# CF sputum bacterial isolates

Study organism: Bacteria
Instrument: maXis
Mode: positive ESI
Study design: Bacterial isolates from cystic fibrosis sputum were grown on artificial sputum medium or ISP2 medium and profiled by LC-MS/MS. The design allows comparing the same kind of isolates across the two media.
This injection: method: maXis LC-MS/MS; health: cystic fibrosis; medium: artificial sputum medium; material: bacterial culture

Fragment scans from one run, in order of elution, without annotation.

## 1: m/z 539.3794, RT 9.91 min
539.3737, 310
537.6146, 213
536.6105, 404
515.0081, 139
313.1803, 999
301.1524, 124
300.1613, 332
299.1632, 890
256.2603, 328
244.0247, 139
129.0859, 130
111.0765, 124
100.1073, 124
89.0516, 126

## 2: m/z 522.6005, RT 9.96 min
522.5953, 999
519.3593, 90
508.4046, 86
491.6906, 106
471.4641, 115
375.1068, 106
340.8799, 104
275.2572, 129
270.3118, 88
256.0407, 104
251.0449, 152
183.0404, 82
178.0176, 98
149.1339, 117

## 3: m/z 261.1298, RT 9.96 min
249.1320, 204
248.1261, 236
229.1442, 278
208.0389, 208
202.0818, 217
176.0613, 185
175.0574, 999
173.0908, 204
165.1225, 259
160.1017, 268
147.0686, 342
146.0521, 240
132.0341, 227
99.8663, 217

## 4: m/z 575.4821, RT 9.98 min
575.4736, 999
573.5134, 306
534.4531, 222
533.4738, 226
459.3912, 230
361.2238, 234
340.1681, 226
339.2367, 214
254.1504, 222
245.2193, 218
211.1009, 230
168.1017, 242
113.0880, 210
102.0897, 222

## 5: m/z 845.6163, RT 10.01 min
845.6055, 999
843.6283, 256
782.5834, 289
780.5588, 239
685.6606, 272
666.6244, 242
409.2257, 189
385.9084, 189
318.2919, 186
269.2246, 209
236.9902, 206
230.1369, 199
196.0920, 315
195.0835, 425

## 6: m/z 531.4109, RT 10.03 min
493.4054, 214
444.2697, 189
435.2289, 222
369.2929, 189
345.2086, 214
303.1427, 207
288.9477, 185
273.1857, 200
251.0462, 207
234.1929, 193
177.0188, 218
123.0070, 407
106.0005, 251
104.9938, 999

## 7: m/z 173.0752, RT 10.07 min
171.0869, 297
160.0926, 999
160.0620, 322
159.1445, 356
159.0870, 926
158.0883, 439
157.0824, 341
146.0815, 263
145.0688, 560
143.0648, 278
142.0647, 312
130.0575, 551
129.0656, 234
120.0757, 292

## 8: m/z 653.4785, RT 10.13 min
653.4730, 999
633.5085, 156
481.3698, 186
415.2980, 117
361.2805, 194
294.2156, 117
283.2666, 119
265.2711, 123
264.2617, 289
230.1454, 136
182.0702, 119
177.1179, 125
159.0639, 117
122.0918, 190

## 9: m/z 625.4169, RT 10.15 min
623.5197, 58
623.3011, 60
574.4821, 51
481.3559, 88
386.2032, 106
385.1993, 405
336.2186, 214
335.2167, 999
314.1785, 72
313.1761, 153
283.2799, 56
282.2725, 67
264.2644, 77
175.0965, 53

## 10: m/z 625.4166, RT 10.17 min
625.4117, 200
604.4934, 185
511.2656, 224
431.2484, 161
388.2050, 152
386.2039, 200
385.1952, 396
357.1440, 196
355.0714, 207
336.2243, 353
335.2165, 999
264.2636, 222
219.1575, 178
180.1050, 157

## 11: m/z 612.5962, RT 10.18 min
612.5892, 999
576.3769, 168
466.8021, 241
437.2392, 199
372.3456, 171
356.3524, 295
342.3084, 171
341.2964, 399
319.2351, 166
313.2682, 275
284.2906, 264
245.2317, 180
239.0708, 219
101.0882, 168

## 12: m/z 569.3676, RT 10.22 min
439.2086, 354
413.2808, 459
329.1473, 362
327.3414, 435
313.3322, 395
312.3203, 999
312.2886, 395
311.3239, 539
310.3027, 411
302.2970, 379
290.1519, 346
284.2916, 387
283.2728, 354
123.1095, 370

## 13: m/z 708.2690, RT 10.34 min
706.5994, 211
670.2384, 227
669.2365, 482
667.2362, 999
553.3905, 239
321.2366, 227
314.1057, 201
313.1685, 214
280.0942, 201
271.1925, 188
173.0708, 386
146.1099, 214
140.9496, 188
133.0810, 185

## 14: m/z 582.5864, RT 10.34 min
551.5070, 291
486.3014, 291
311.2908, 776
298.3055, 999
298.0986, 320
285.1581, 303
283.2553, 565
219.7762, 325
209.9805, 331
201.1185, 320
177.1074, 383
175.8555, 331
134.9975, 297
134.0606, 297

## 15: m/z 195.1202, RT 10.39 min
185.9402, 336
184.1593, 298
183.0405, 442
181.0852, 557
179.0598, 567
178.0628, 173
161.0801, 154
154.0354, 663
150.1189, 999
135.1015, 461
121.0847, 461
121.0191, 346
102.0373, 557
92.0427, 346

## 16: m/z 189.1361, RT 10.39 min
189.1393, 447
187.1150, 566
175.0825, 482
174.1115, 531
172.0919, 419
162.0968, 468
161.0894, 412
160.0974, 999
159.0852, 678
158.0932, 377
156.0570, 405
134.0836, 384
133.0948, 426
133.0672, 398

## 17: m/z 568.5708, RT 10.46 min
568.5630, 999
328.3387, 385
328.1869, 231
327.1940, 605
313.1783, 568
312.3202, 731
311.2939, 240
310.3132, 208
284.2932, 674
283.2617, 254
282.2723, 528
281.2896, 211
256.2575, 274
135.8496, 217

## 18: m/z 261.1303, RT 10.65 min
259.1322, 144
247.1392, 147
245.9709, 150
233.1100, 153
214.1559, 171
203.0959, 144
188.1445, 183
188.0490, 159
175.0836, 174
175.0561, 999
162.0894, 174
162.0489, 156
161.1157, 247
107.0786, 147

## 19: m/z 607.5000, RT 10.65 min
605.5880, 249
605.4713, 517
604.5792, 280
539.4092, 354
356.0735, 381
355.0676, 264
318.3447, 272
314.2743, 315
295.2241, 350
278.2120, 245
277.2131, 999
264.2631, 385
241.1829, 354
158.0919, 284

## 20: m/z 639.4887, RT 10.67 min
550.2768, 217
339.2906, 199
312.1634, 205
305.2213, 217
236.1365, 202
225.0728, 999
207.0605, 264
204.1809, 186
179.0654, 220
161.0523, 400
133.0791, 186
118.1194, 205
109.0291, 195
104.9258, 195

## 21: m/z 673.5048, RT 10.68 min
673.5018, 999
671.4916, 142
671.3314, 113
389.2230, 239
382.3834, 130
333.1993, 155
293.1941, 101
209.1172, 113
193.1278, 113
165.1308, 137
153.1212, 99
149.0958, 99
133.0860, 103
131.0739, 113

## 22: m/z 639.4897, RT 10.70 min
607.5704, 179
341.2989, 167
340.2957, 221
339.2857, 422
337.2709, 162
264.1147, 204
243.0836, 304
228.1281, 162
227.0880, 248
225.0704, 999
192.1353, 214
179.0619, 189
150.0835, 196
125.0513, 165

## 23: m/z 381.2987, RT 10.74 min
379.1728, 531
315.8900, 500
301.1371, 562
277.0403, 671
275.1592, 640
270.2736, 921
267.1297, 687
232.0727, 671
226.9518, 921
198.9974, 593
185.1170, 999
172.0904, 749
144.1689, 905
107.9577, 921

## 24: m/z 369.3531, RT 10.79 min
369.3528, 772
230.1692, 757
200.1574, 802
187.1465, 787
161.1304, 999
148.1127, 787
147.1119, 818
136.9811, 893
133.0960, 848
129.0968, 802
119.0842, 833
113.0899, 848
48.9870, 878
48.9550, 757

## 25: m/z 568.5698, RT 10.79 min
568.5652, 999
566.6195, 446
565.6435, 473
328.3140, 333
311.2934, 414
283.2638, 730
281.2206, 322
273.1733, 414
215.0560, 424
197.1541, 344
181.0377, 430
180.8532, 328
133.0794, 505
123.1116, 317

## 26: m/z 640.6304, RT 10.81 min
637.4911, 553
621.4260, 553
453.3337, 543
365.2350, 921
313.0976, 601
312.3307, 592
311.2909, 582
283.0250, 582
280.2137, 601
257.2389, 688
249.1349, 572
218.0744, 601
186.1190, 650
133.0785, 999

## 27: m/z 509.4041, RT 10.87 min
507.3072, 560
399.8112, 780
314.1809, 582
313.1757, 999
283.2607, 538
264.2694, 571
264.1983, 582
263.1895, 823
259.0911, 560
256.2665, 604
230.8317, 648
215.1795, 692
167.1079, 670
145.9541, 549

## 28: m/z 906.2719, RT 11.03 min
504.1174, 423
489.0571, 242
431.0929, 694
430.0926, 308
429.0911, 999
360.0453, 305
359.0246, 325
357.0687, 273
356.0722, 550
355.0710, 961
341.0202, 253
301.0621, 271
239.0929, 245
159.1334, 276

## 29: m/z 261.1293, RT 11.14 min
261.1300, 226
251.9921, 230
246.1129, 380
245.1697, 210
235.1101, 243
187.0736, 226
176.0828, 222
176.0605, 380
175.0588, 999
160.1047, 239
156.0647, 222
146.0525, 206
144.0636, 226
132.0756, 247

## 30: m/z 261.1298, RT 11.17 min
261.1297, 196
259.1550, 186
246.1105, 298
245.1144, 228
205.0802, 175
204.1865, 175
202.0966, 182
189.0767, 172
176.0562, 196
175.0572, 999
144.0733, 189
135.9636, 200
134.0518, 200
108.8878, 179

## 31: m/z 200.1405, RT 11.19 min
185.1131, 999
184.1079, 570
184.0881, 414
183.0855, 725
173.1062, 570
172.1095, 488
172.0901, 607
170.0785, 637
169.0676, 407
168.0735, 762
158.0945, 444
157.0734, 444
127.0415, 555
108.0774, 488

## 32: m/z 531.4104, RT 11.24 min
528.5470, 591
359.1133, 401
293.8684, 387
242.2159, 452
231.9631, 387
197.0316, 489
176.9682, 394
175.9454, 445
138.1318, 438
123.0060, 481
104.9941, 999
103.0671, 452
90.9751, 510
89.0553, 554

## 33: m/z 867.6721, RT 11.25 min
650.4833, 162
565.3655, 158
510.3149, 190
509.3080, 447
492.2877, 179
437.2322, 209
436.2309, 765
397.1836, 479
380.1722, 390
379.1697, 650
362.1575, 245
341.1136, 343
324.1092, 253
323.1111, 999

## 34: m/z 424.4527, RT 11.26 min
424.4471, 999
362.2412, 100
355.0637, 82
349.6597, 90
323.8771, 79
313.3198, 87
291.1458, 77
257.2589, 169
256.2581, 172
173.0332, 87
171.0005, 77
146.9793, 97
129.9868, 77
102.0875, 98

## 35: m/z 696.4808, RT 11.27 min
694.6279, 114
693.7039, 96
693.5585, 111
562.5702, 96
562.5079, 212
561.5001, 697
560.5558, 93
560.4993, 999
527.2465, 89
401.2363, 99
266.1573, 92
179.1129, 85
166.1570, 93
161.0093, 89

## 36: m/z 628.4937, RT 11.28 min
626.5594, 49
562.4931, 156
561.5018, 373
560.5757, 74
560.4966, 999
313.2667, 67
249.2511, 45
235.2313, 44
223.0591, 47
175.0909, 51
161.0773, 52
159.1288, 46
133.0808, 47
121.0977, 45

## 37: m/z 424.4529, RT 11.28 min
424.4471, 999
413.0540, 119
407.3283, 73
396.4203, 88
357.2147, 89
332.7301, 86
257.2644, 71
256.2516, 138
248.3128, 106
242.2400, 81
214.2135, 73
200.2333, 88
142.9738, 75
102.0854, 84

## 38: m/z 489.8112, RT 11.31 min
450.3903, 723
426.8011, 999
408.7836, 476
381.7972, 704
363.7960, 561
347.1454, 533
317.7974, 485
316.8015, 466
315.8249, 523
280.8573, 447
176.1007, 533
173.1247, 457
168.0962, 533
134.9996, 552

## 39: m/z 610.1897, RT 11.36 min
418.9913, 302
415.0340, 206
373.0753, 143
357.0665, 187
356.0680, 403
355.0665, 999
301.0522, 154
299.0564, 294
285.0078, 130
281.0476, 133
266.9948, 112
240.0923, 109
239.0907, 310
221.0815, 144

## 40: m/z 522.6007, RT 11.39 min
522.5938, 999
457.5170, 92
404.2274, 101
385.1888, 92
270.3057, 97
268.2569, 92
264.2694, 96
252.8802, 115
232.9034, 110
221.1117, 90
184.8784, 105
156.9831, 92
135.1106, 114
121.0958, 108

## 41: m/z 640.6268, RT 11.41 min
640.6218, 999
552.2477, 174
522.8854, 155
372.2389, 152
346.8984, 160
299.9401, 155
277.1626, 163
252.1819, 188
219.1668, 182
191.1833, 182
186.1198, 155
133.0814, 174
123.0944, 157
122.0891, 171

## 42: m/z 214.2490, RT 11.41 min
198.1119, 892
196.0752, 490
187.1209, 562
186.0914, 633
184.0945, 910
172.1111, 526
171.0868, 508
169.0690, 999
168.0829, 500
159.0918, 544
157.0828, 847
156.0648, 508
149.1198, 616
117.9097, 490

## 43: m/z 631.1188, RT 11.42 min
631.1151, 999
629.4269, 274
540.3375, 309
485.8322, 318
443.2458, 289
372.1535, 274
362.9271, 274
359.2336, 294
271.2057, 289
252.1749, 313
249.1478, 279
226.9559, 279
221.1677, 284
145.1160, 313

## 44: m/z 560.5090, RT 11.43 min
528.5084, 952
380.3502, 768
379.0979, 937
328.2025, 722
287.1134, 691
279.2226, 784
267.2557, 706
252.2697, 753
237.1549, 845
236.2030, 706
226.9420, 768
215.1291, 999
128.9500, 830
127.0749, 968

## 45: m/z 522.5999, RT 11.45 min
522.5933, 999
519.4590, 96
502.4961, 84
423.2206, 86
381.3049, 83
264.2640, 150
262.9052, 86
258.2580, 81
256.2635, 98
252.2631, 95
177.1532, 88
156.9778, 83
129.9868, 81
117.9482, 93

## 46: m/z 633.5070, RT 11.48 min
633.5065, 999
631.4473, 172
562.4965, 162
550.0944, 162
356.0777, 183
337.2834, 159
321.2340, 224
291.2248, 172
226.9434, 218
223.1373, 175
177.1008, 162
132.1008, 156
107.9576, 167
101.0512, 178

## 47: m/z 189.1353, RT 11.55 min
176.1377, 236
175.1130, 269
174.1114, 750
173.1020, 999
172.0931, 342
171.0909, 673
161.0976, 224
160.1031, 542
159.0861, 640
158.0904, 506
145.0672, 461
131.0660, 257
118.0574, 232
116.9477, 265

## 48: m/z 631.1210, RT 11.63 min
631.1141, 855
629.4816, 369
628.5994, 270
628.5323, 270
617.4141, 288
423.2498, 324
355.2760, 252
337.2701, 382
313.2710, 999
241.1825, 257
236.1725, 324
226.9464, 423
158.9584, 270
101.0509, 261

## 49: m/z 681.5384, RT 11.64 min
664.4534, 271
663.4488, 303
607.3890, 542
552.3444, 344
551.3302, 443
311.1832, 407
254.0899, 280
253.0678, 999
207.0567, 484
163.0692, 289
128.9478, 271
125.8465, 280
103.0669, 285
68.0666, 276

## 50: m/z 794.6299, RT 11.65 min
725.5917, 188
712.3764, 205
711.4186, 292
711.3804, 335
710.3796, 240
709.3751, 260
404.2099, 271
350.1474, 176
349.1415, 292
348.1391, 999
330.1298, 269
302.1347, 266
286.2039, 193
181.0479, 286

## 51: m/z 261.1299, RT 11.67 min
248.1245, 999
247.1269, 376
246.1158, 496
245.1092, 652
230.1785, 369
222.1280, 453
206.1437, 347
202.0394, 432
190.0676, 347
189.0677, 376
188.0648, 425
175.0576, 815
116.0609, 432
51.0102, 425

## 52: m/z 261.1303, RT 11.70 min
261.1339, 422
246.1181, 283
246.0932, 278
245.1186, 333
234.1262, 348
205.1687, 278
200.9980, 338
176.0611, 437
175.0585, 999
142.0791, 323
133.9743, 263
130.0555, 283
123.0725, 328
101.9855, 268

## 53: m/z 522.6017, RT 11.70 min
522.5952, 999
520.4322, 137
520.3051, 145
519.2755, 165
432.0186, 148
393.7137, 140
314.2833, 193
231.1070, 174
217.1042, 145
185.0386, 160
177.1064, 145
147.1126, 160
133.0809, 154
80.9067, 187

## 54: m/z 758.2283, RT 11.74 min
713.3738, 80
565.5220, 100
503.1067, 106
432.0796, 99
430.0927, 96
429.0894, 106
416.0284, 80
415.0335, 127
355.0659, 265
300.0578, 168
299.0591, 262
222.0891, 103
184.0673, 999
163.9998, 101

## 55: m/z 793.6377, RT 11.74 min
791.6083, 236
790.5990, 182
725.6249, 171
709.3732, 174
493.4224, 182
422.2104, 222
404.2033, 401
348.1402, 999
330.1300, 306
304.1519, 219
302.1327, 356
258.1435, 168
130.1527, 250
104.0998, 168

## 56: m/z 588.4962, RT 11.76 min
588.4968, 999
586.5402, 255
515.4114, 269
390.2399, 318
371.1504, 260
344.1477, 284
312.2975, 260
306.2341, 289
230.1404, 358
191.1205, 269
176.0596, 299
115.0669, 255
106.9884, 279
104.9953, 250

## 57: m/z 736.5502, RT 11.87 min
734.4668, 865
733.5644, 488
692.9301, 503
664.4601, 881
663.4528, 999
608.3923, 535
599.5004, 574
565.5143, 464
551.5115, 865
551.3204, 755
478.3036, 480
288.2148, 496
179.1138, 535
145.1118, 464

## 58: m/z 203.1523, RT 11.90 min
203.1520, 490
189.1287, 688
187.1181, 659
186.1199, 509
185.0982, 905
175.1209, 547
174.0956, 613
160.1080, 528
159.0996, 575
158.0899, 584
145.0796, 999
137.0657, 547
123.8662, 659
121.0240, 490

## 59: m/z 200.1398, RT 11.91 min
198.1238, 514
185.1101, 999
184.1053, 419
184.0788, 324
183.0943, 524
182.0905, 380
173.1049, 536
171.0868, 536
170.0931, 714
169.0695, 541
168.1049, 329
168.0779, 340
157.0734, 335
130.0600, 441

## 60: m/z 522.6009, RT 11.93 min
522.5960, 999
502.5058, 130
490.2588, 114
409.8106, 141
301.3471, 137
298.3464, 105
270.2404, 105
268.2327, 139
265.2530, 114
238.8987, 112
217.2063, 123
211.1241, 105
150.8251, 112
120.9777, 144
